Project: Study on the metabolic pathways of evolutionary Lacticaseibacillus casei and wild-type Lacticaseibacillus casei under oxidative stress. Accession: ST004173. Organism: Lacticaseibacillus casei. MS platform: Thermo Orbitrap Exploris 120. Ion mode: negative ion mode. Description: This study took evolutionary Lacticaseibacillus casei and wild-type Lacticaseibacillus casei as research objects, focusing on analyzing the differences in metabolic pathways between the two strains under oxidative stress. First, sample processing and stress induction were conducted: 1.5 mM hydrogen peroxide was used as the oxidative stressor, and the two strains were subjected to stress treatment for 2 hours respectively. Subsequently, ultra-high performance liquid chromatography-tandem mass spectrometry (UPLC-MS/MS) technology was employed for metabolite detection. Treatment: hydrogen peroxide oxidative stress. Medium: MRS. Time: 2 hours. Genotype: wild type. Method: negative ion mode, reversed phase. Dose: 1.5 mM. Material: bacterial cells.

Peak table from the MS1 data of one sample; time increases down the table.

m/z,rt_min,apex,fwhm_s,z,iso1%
880.420,3.07,8.8e5,2,1,45
343.130,3.07,7.6e5,2,-,-
835.399,3.07,6.9e5,3,1,43
401.112,3.07,5.4e5,3,-,-
439.220,3.07,5.2e5,2,-,-
498.137,3.07,5.0e5,3,2,33
278.115,3.08,2.8e6,2,1,16
346.162,3.08,2.4e6,4,1,17
470.226,3.08,2.0e6,3,1,21
681.322,3.08,7.3e5,6,1,48
631.188,3.08,7.1e5,3,2,48
569.684,3.08,6.7e5,2,2,57
292.130,3.08,6.6e5,2,-,-
793.387,3.08,5.2e5,3,-,-
559.238,3.08,4.4e5,2,-,-
733.316,3.08,4.2e5,2,-,-
513.232,3.08,2.1e6,3,1,23
344.183,3.08,2.0e6,2,-,-
281.081,3.08,1.7e6,2,-,-
780.320,3.08,1.2e6,2,2,73
676.307,3.08,1.1e6,3,1,24
917.372,3.08,8.9e5,2,2,87
223.073,3.08,8.5e5,2,-,-
180.067,3.08,8.3e5,2,-,-
843.368,3.08,7.1e5,3,2,70
977.435,3.08,6.9e5,2,1,71
290.088,3.08,6.2e5,3,-,-
400.221,3.08,4.8e5,3,-,-
456.247,3.08,4.4e5,2,-,-
517.227,3.09,3.2e6,4,1,23
729.304,3.09,1.9e6,2,1,29
728.323,3.09,1.7e6,3,-,-
633.791,3.09,1.7e6,2,2,60
853.371,3.09,1.3e6,2,1,49
806.382,3.09,9.4e5,3,2,87
778.376,3.09,7.9e5,2,1,42
443.227,3.09,7.5e5,1,-,-
359.062,3.09,5.1e5,2,-,-
342.131,3.09,4.5e5,2,-,-
229.156,3.09,2.5e6,2,1,13
375.189,3.09,1.1e6,2,1,19
348.120,3.09,9.4e5,2,1,17
459.627,3.09,8.8e5,2,2,33
397.174,3.09,7.7e5,2,-,-
318.167,3.09,7.3e5,2,-,-
740.360,3.09,6.3e5,3,1,38
560.258,3.09,5.4e5,2,1,38
84.705,3.09,4.8e5,2,-,-
508.169,3.09,4.7e5,2,-,-
672.281,3.09,4.1e5,3,-,-
322.141,3.10,8.3e5,2,-,-
776.338,3.10,6.0e5,2,2,79
852.383,3.10,5.6e5,2,2,81
743.251,3.10,5.3e5,2,-,-
308.125,3.10,5.2e5,2,-,-
743.832,3.10,4.8e5,2,-,-
617.262,3.10,4.7e5,3,1,57
799.360,3.10,4.3e5,3,1,45
751.807,3.10,3.2e6,2,2,77
901.377,3.10,1.3e6,2,2,75
590.270,3.10,5.1e5,2,1,31
806.334,3.11,2.9e6,2,1,42
286.177,3.11,1.1e6,2,-,-
658.305,3.11,9.6e5,2,1,31
949.440,3.11,9.2e5,3,2,87
780.848,3.11,7.3e5,2,2,66
657.322,3.11,5.7e5,2,-,-
383.146,3.11,4.4e5,5,-,-
574.275,3.11,4.3e5,4,1,37
556.274,3.11,1.5e6,9,-,-
800.831,3.11,9.3e5,3,2,57
332.126,3.11,8.2e5,2,-,-
724.364,3.11,7.9e5,2,1,35
336.157,3.11,7.4e5,2,-,-
358.198,3.11,4.9e5,2,-,-
75.009,3.12,3.3e6,14,-,-
501.232,3.12,2.2e6,2,1,22
992.397,3.12,1.6e6,3,1,49
549.279,3.12,1.1e6,3,1,31
464.192,3.12,5.7e5,2,1,25
317.156,3.12,4.9e5,2,-,-
258.146,3.12,3.1e6,2,1,12
624.300,3.12,2.1e6,3,1,32
557.257,3.12,8.3e5,4,-,-
501.164,3.12,5.5e5,2,2,58
300.193,3.12,5.4e5,3,-,-
849.377,3.12,4.9e5,3,2,81
839.391,3.12,4.3e5,2,1,60
826.359,3.12,2.1e6,3,1,41
611.317,3.12,1.6e6,2,1,30
640.295,3.12,1.6e6,2,1,37
259.130,3.12,9.9e5,2,-,-
893.900,3.12,5.8e5,2,2,85
201.125,3.12,5.1e5,2,-,-
722.349,3.12,4.6e5,2,1,34
525.233,3.12,4.2e5,3,-,-
355.162,3.13,1.4e6,2,1,17
602.281,3.13,6.0e5,3,-,-
314.136,3.13,5.9e5,2,-,-
680.794,3.13,5.1e5,2,2,94
815.835,3.13,4.6e5,2,2,96
456.174,3.13,1.4e6,3,1,21
750.306,3.13,1.3e6,2,1,38
667.343,3.13,9.3e5,2,1,44
394.162,3.13,8.7e5,2,1,36
357.251,3.13,7.4e5,4,-,-
371.194,3.13,6.3e5,3,-,-
752.359,3.13,6.3e5,2,-,-
535.227,3.13,6.0e5,3,-,-
865.886,3.13,5.4e5,3,2,115
332.146,3.13,5.3e5,2,-,-
345.178,3.13,5.2e5,2,-,-
251.114,3.13,5.0e5,2,-,-
300.157,3.13,4.7e5,2,-,-
374.173,3.14,1.1e6,3,1,21
387.189,3.14,7.6e5,3,-,-
792.833,3.14,6.7e5,2,2,105
449.204,3.14,5.6e5,2,-,-
875.430,3.14,5.1e5,2,1,60
512.273,3.14,4.8e5,2,-,-
293.151,3.14,4.1e5,2,-,-
330.167,3.14,2.1e6,4,1,16
526.264,3.14,2.0e6,2,1,18
302.172,3.14,1.7e6,2,1,12
183.114,3.14,9.9e5,2,-,-
389.193,3.14,9.0e5,7,1,19
263.081,3.14,8.6e5,2,-,-
403.184,3.14,8.5e5,4,1,24
610.249,3.14,7.4e5,3,1,29
324.131,3.14,7.0e5,2,-,-
431.195,3.14,6.8e5,1,-,-
372.214,3.14,6.7e5,2,-,-
775.350,3.14,6.2e5,2,2,75
314.172,3.14,5.7e5,2,-,-
568.238,3.14,5.4e5,2,-,-
989.435,3.14,4.8e5,2,-,-
228.101,3.14,4.4e5,2,-,-
560.238,3.14,4.2e5,2,-,-
288.157,3.15,2.1e6,2,1,14
320.162,3.15,1.7e6,2,1,20
161.082,3.15,1.0e6,2,-,-
334.141,3.15,8.1e5,3,-,-
226.120,3.15,6.0e5,1,-,-
540.230,3.15,5.9e5,2,-,-
727.327,3.15,5.9e5,4,-,-
515.247,3.15,4.8e5,3,-,-
551.688,3.15,2.9e6,2,2,47
682.258,3.15,2.2e6,2,1,36
373.209,3.15,9.1e5,2,-,-
560.261,3.15,7.5e5,2,1,26
552.243,3.15,6.9e5,2,-,-
788.848,3.15,6.6e5,2,2,80
736.365,3.15,5.7e5,2,1,41
417.200,3.15,4.8e5,4,-,-
332.183,3.15,4.7e5,2,-,-
498.257,3.15,4.7e5,2,-,-
614.280,3.16,3.4e6,2,1,28
841.378,3.16,2.6e6,3,2,81
378.167,3.16,1.5e6,2,-,-
420.141,3.16,8.8e5,2,-,-
541.227,3.16,8.7e5,2,-,-
292.131,3.16,8.0e5,2,-,-
629.279,3.16,6.6e5,2,1,37
235.109,3.16,5.9e5,2,-,-
265.120,3.16,5.3e5,1,-,-
762.350,3.16,2.8e6,3,1,37
638.280,3.16,2.5e6,2,1,35
341.183,3.16,1.7e6,3,1,18
342.131,3.16,1.3e6,2,-,-
251.104,3.16,1.2e6,2,-,-
460.205,3.16,1.1e6,3,1,45
470.190,3.16,1.0e6,3,-,-
484.206,3.16,6.5e5,3,-,-
660.312,3.16,5.2e5,2,2,42
965.471,3.17,2.3e6,2,1,51
426.236,3.17,2.2e6,2,1,20
470.262,3.17,1.1e6,2,1,22
412.184,3.17,7.8e5,3,-,-
290.088,3.17,5.2e5,2,-,-
634.248,3.17,4.8e5,3,-,-
668.290,3.17,4.1e5,3,-,-
835.360,3.17,9.6e5,2,1,44
386.204,3.17,7.3e5,2,-,-
459.247,3.17,7.0e5,2,1,29
589.260,3.17,4.1e5,3,2,78
409.246,3.18,2.6e6,3,1,25
388.173,3.18,2.3e6,2,1,16
937.913,3.18,1.7e6,2,2,105
679.306,3.18,1.1e6,2,1,25
457.230,3.18,9.6e5,2,-,-
336.120,3.18,9.6e5,2,1,17
855.387,3.18,9.1e5,3,1,52
316.188,3.18,6.7e5,2,-,-
993.466,3.18,6.2e5,3,1,53
815.371,3.18,4.6e5,3,2,66
569.258,3.18,3.0e6,2,1,30
590.258,3.18,2.9e6,2,1,32
784.349,3.18,1.8e6,3,1,41
278.115,3.18,1.5e6,2,1,12
499.252,3.18,1.4e6,5,1,24
389.073,3.18,1.0e6,2,1,16
807.402,3.18,8.6e5,2,-,-
431.179,3.18,8.0e5,3,-,-
697.317,3.18,7.5e5,2,1,31
393.142,3.18,7.0e5,2,-,-
612.300,3.18,5.5e5,4,-,-
881.402,3.18,5.3e5,3,1,83
408.142,3.18,5.2e5,3,-,-
502.216,3.19,3.1e6,2,1,21
484.242,3.19,2.3e6,2,1,27
469.242,3.19,1.2e6,3,-,-
260.104,3.19,1.0e6,2,-,-
360.178,3.19,8.3e5,2,-,-
682.354,3.19,7.6e5,2,-,-
344.219,3.19,7.3e5,2,-,-
587.268,3.19,5.0e5,4,-,-
814.360,3.19,4.5e5,3,-,-
366.131,3.19,1.7e6,2,1,18
344.183,3.19,1.6e6,2,1,17
829.371,3.19,1.5e6,2,1,40
543.243,3.19,1.4e6,3,1,19
556.262,3.19,1.3e6,2,-,-
427.220,3.19,9.7e5,3,-,-
308.125,3.19,9.1e5,2,-,-
920.413,3.19,8.8e5,2,1,50
577.227,3.19,8.6e5,3,1,26
584.305,3.19,5.9e5,2,-,-
710.349,3.19,5.4e5,3,-,-
622.322,3.19,4.8e5,3,1,49
369.178,3.19,2.4e6,2,1,15
671.302,3.19,1.5e6,3,1,25
298.141,3.19,1.1e6,2,-,-
711.331,3.19,1.1e6,3,1,41
903.385,3.19,9.8e5,2,1,53
391.209,3.19,5.7e5,3,-,-
809.879,3.19,4.3e5,3,2,122
449.204,3.20,3.4e6,2,1,25
328.152,3.20,2.2e6,2,1,16
259.130,3.20,2.0e6,2,1,13
632.269,3.20,1.1e6,3,1,42
495.258,3.20,6.8e5,4,-,-
978.454,3.20,6.7e5,3,1,57
293.115,3.20,6.6e5,2,-,-
376.188,3.20,1.3e6,3,1,29
664.269,3.20,8.4e5,3,-,-
555.278,3.20,5.9e5,2,-,-
542.214,3.20,5.0e5,2,-,-
372.141,3.20,4.5e5,2,-,-
688.314,3.20,4.1e5,4,2,78
628.293,3.21,9.7e5,2,1,30
627.312,3.21,7.3e5,5,-,-
322.141,3.21,5.9e5,3,-,-
651.256,3.21,5.0e5,3,1,38
559.685,3.21,4.9e5,2,2,59
604.247,3.21,1.7e6,2,1,28
470.226,3.21,1.6e6,2,1,21
608.305,3.21,1.5e6,2,1,32
695.335,3.21,4.5e5,4,-,-
544.266,3.21,4.2e5,2,-,-
541.263,3.22,1.9e6,3,1,29
229.156,3.22,1.2e6,2,-,-
786.366,3.22,1.1e6,2,1,36
735.226,3.22,7.5e5,2,1,33
718.819,3.22,7.4e5,2,2,71
598.285,3.22,6.7e5,2,-,-
387.225,3.22,5.0e5,3,-,-
279.099,3.22,2.1e6,2,1,16
604.278,3.22,1.6e6,2,1,30
885.902,3.22,1.4e6,2,2,88
261.088,3.22,1.3e6,2,1,15
693.322,3.22,1.2e6,2,1,39
343.199,3.22,1.0e6,2,1,15
385.173,3.22,1.0e6,4,1,18
372.214,3.22,9.1e5,2,-,-
729.344,3.22,7.4e5,2,1,32
274.120,3.22,6.9e5,2,-,-
483.257,3.22,6.3e5,3,-,-
201.125,3.22,6.0e5,2,-,-
397.246,3.22,5.7e5,2,-,-
427.256,3.22,4.9e5,3,-,-
456.247,3.23,2.2e6,2,1,21
527.247,3.23,7.4e5,8,-,-
443.193,3.23,6.8e5,2,-,-
431.215,3.23,5.2e5,2,-,-
601.303,3.23,4.2e5,1,-,-
691.235,3.23,3.0e6,2,1,32
356.146,3.23,2.7e6,2,1,18
474.221,3.23,1.2e6,3,-,-
556.275,3.23,6.7e5,2,-,-
778.344,3.23,5.9e5,3,1,53
685.314,3.23,5.8e5,4,1,38
459.210,3.23,5.5e5,2,-,-
600.301,3.23,5.1e5,2,-,-
691.307,3.23,4.8e5,3,-,-
596.272,3.23,4.8e5,3,2,65
712.307,3.23,4.6e5,2,2,97
862.860,3.23,4.2e5,3,2,69
454.231,3.24,9.4e5,5,1,23
550.251,3.24,7.7e5,2,2,38
529.227,3.24,4.4e5,2,-,-
802.865,3.24,4.3e5,2,2,68
355.199,3.24,2.4e6,2,1,17
369.214,3.24,2.2e6,2,1,16
509.273,3.24,2.1e6,2,1,26
633.290,3.24,2.0e6,2,1,48
608.225,3.24,9.7e5,2,1,26
495.223,3.24,8.8e5,2,-,-
614.352,3.24,5.7e5,4,-,-
569.295,3.25,3.2e6,2,1,27
884.402,3.25,2.4e6,3,1,42
222.077,3.25,2.4e6,2,1,12
158.082,3.25,1.9e6,2,-,-
209.046,3.25,8.7e5,2,-,-
156.103,3.25,6.9e5,4,-,-
754.377,3.25,6.0e5,2,-,-
679.343,3.25,5.8e5,3,-,-
553.300,3.25,5.1e5,2,-,-
437.180,3.25,4.5e5,3,-,-
355.067,3.25,4.1e5,3,-,-
284.162,3.25,1.7e6,6,1,14
350.136,3.25,1.2e6,2,1,16
246.135,3.25,9.4e5,4,1,17
284.125,3.25,9.0e5,3,-,-
866.376,3.25,5.0e5,3,2,126
407.157,3.26,1.3e6,2,1,25
809.878,3.26,9.8e5,2,2,58
314.172,3.26,6.5e5,4,-,-
901.405,3.26,5.7e5,2,2,86
344.219,3.26,4.8e5,2,-,-
405.178,3.26,4.2e5,2,-,-
320.162,3.26,4.2e5,2,-,-
812.381,3.26,1.2e6,2,1,43
552.232,3.26,8.4e5,3,-,-
457.195,3.26,7.2e5,4,-,-
292.131,3.26,7.0e5,2,-,-
380.147,3.26,6.4e5,3,-,-
656.363,3.26,6.4e5,1,-,-
401.205,3.26,5.3e5,7,-,-
509.238,3.26,5.1e5,2,-,-
364.128,3.27,1.5e6,2,-,-
336.120,3.27,1.1e6,3,1,18
934.466,3.27,7.9e5,3,1,53
751.329,3.27,7.3e5,2,1,57
293.151,3.27,6.3e5,2,-,-
657.274,3.27,6.3e5,2,2,51
781.352,3.27,4.7e5,4,-,-
303.062,3.27,1.6e6,2,1,20
663.301,3.27,1.5e6,2,1,35
298.177,3.27,1.1e6,4,-,-
499.216,3.27,9.5e5,3,1,25
71.368,3.27,4.6e5,2,-,-
366.125,3.27,4.3e5,1,-,-
501.184,3.27,4.1e5,3,-,-
844.866,3.27,1.2e6,2,1,62
413.204,3.27,8.4e5,5,-,-
585.253,3.27,7.5e5,4,-,-
864.461,3.27,5.7e5,2,1,50
457.243,3.27,5.2e5,2,-,-
74.705,3.27,4.6e5,2,-,-
566.294,3.27,4.3e5,2,-,-
997.460,3.28,1.6e6,2,1,42
638.280,3.28,1.5e6,3,2,56
596.305,3.28,1.5e6,2,1,27
426.199,3.28,1.1e6,2,1,17
385.209,3.28,9.9e5,5,1,17
513.268,3.28,8.4e5,3,1,25
780.852,3.28,6.8e5,2,1,38
371.194,3.28,4.8e5,4,-,-
840.887,3.28,4.4e5,2,2,87
183.114,3.28,4.1e5,2,-,-
261.125,3.28,3.3e6,2,1,17
833.419,3.28,1.1e6,3,1,44
954.458,3.28,9.1e5,2,1,53
365.157,3.28,7.2e5,2,-,-
397.221,3.28,5.8e5,2,-,-
539.248,3.28,5.7e5,3,-,-
710.349,3.28,4.9e5,3,-,-
472.242,3.29,2.5e6,2,1,22
829.387,3.29,9.3e5,2,1,50
900.951,3.29,6.2e5,3,2,92
498.221,3.29,6.0e5,4,-,-
774.348,3.29,5.6e5,4,1,44
523.253,3.29,5.1e5,2,-,-
78.146,3.29,4.9e5,2,-,-
470.261,3.29,4.5e5,3,-,-
580.310,3.29,3.4e6,2,1,31
872.439,3.29,3.4e6,3,2,98
877.444,3.29,2.8e6,2,1,50
776.396,3.29,1.5e6,2,1,41
216.088,3.29,1.2e6,2,-,-
371.266,3.29,8.8e5,5,-,-
308.135,3.29,7.6e5,2,-,-
594.326,3.29,6.1e5,2,-,-
656.290,3.29,4.8e5,4,-,-
326.209,3.30,2.0e6,5,1,17
343.199,3.30,1.5e6,3,1,17
314.209,3.30,1.4e6,2,1,17
628.311,3.30,1.2e6,3,1,43
514.216,3.30,1.0e6,4,1,27
330.204,3.30,9.2e5,2,-,-
